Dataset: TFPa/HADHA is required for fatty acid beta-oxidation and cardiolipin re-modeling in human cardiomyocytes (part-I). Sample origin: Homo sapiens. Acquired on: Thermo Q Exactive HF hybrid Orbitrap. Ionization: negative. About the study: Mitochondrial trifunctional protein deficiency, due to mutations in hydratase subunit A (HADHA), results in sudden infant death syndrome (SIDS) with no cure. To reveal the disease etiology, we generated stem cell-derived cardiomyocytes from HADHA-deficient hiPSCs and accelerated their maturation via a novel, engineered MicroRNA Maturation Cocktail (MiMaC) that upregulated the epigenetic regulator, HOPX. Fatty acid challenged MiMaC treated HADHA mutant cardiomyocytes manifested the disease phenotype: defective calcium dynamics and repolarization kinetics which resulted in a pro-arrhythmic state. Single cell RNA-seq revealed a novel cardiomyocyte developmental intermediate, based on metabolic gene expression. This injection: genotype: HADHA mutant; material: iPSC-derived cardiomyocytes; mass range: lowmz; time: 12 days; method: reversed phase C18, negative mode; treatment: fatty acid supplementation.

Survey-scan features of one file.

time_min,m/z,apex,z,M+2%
4.74,834.5848,5.6e5,1,-
4.74,209.3934,5.1e5,-,-
4.74,196.6325,4.7e5,-,-
4.74,297.1529,4.0e5,-,-
4.74,875.5662,3.6e5,-,-
4.74,708.4992,3.6e5,-,-
4.74,723.4975,3.4e5,-,-
4.74,782.4981,3.4e5,-,-
4.74,286.1116,3.3e5,-,-
4.74,785.5180,1.6e5,-,-
4.75,209.1427,1.1e6,-,-
4.75,847.5708,9.3e5,1,-
4.75,746.5361,8.4e5,-,-
4.75,212.1325,8.1e5,-,-
4.75,203.1424,7.6e5,-,-
4.75,203.3871,6.7e5,-,-
4.75,820.5490,5.1e5,-,-
4.76,897.5869,8.1e5,1,-
4.76,101.5098,4.9e5,-,-
4.76,876.5745,4.8e5,-,-
4.76,220.0198,4.7e5,-,-
4.76,735.5186,4.0e5,-,-
4.76,465.3322,1.2e5,-,-
4.77,936.4708,4.1e5,-,-
4.77,912.4706,3.8e5,-,-
4.77,101.6215,2.4e5,-,-
4.77,687.4992,5.4e5,1,-
4.77,767.5216,2.8e5,-,-
4.77,766.5163,2.5e5,-,-
4.78,212.1294,8.2e5,-,-
4.78,135.8936,6.6e5,-,-
4.78,298.1300,3.2e5,-,-
4.78,341.1275,1.4e5,-,-
4.78,272.0960,1.3e5,-,-
4.78,393.2838,1.1e5,-,-
4.79,916.6082,4.1e5,1,-
4.79,853.5802,3.7e5,-,-
4.79,134.0349,2.2e5,-,-
4.79,302.0886,2.1e5,-,-
4.79,577.4148,1.9e5,-,-
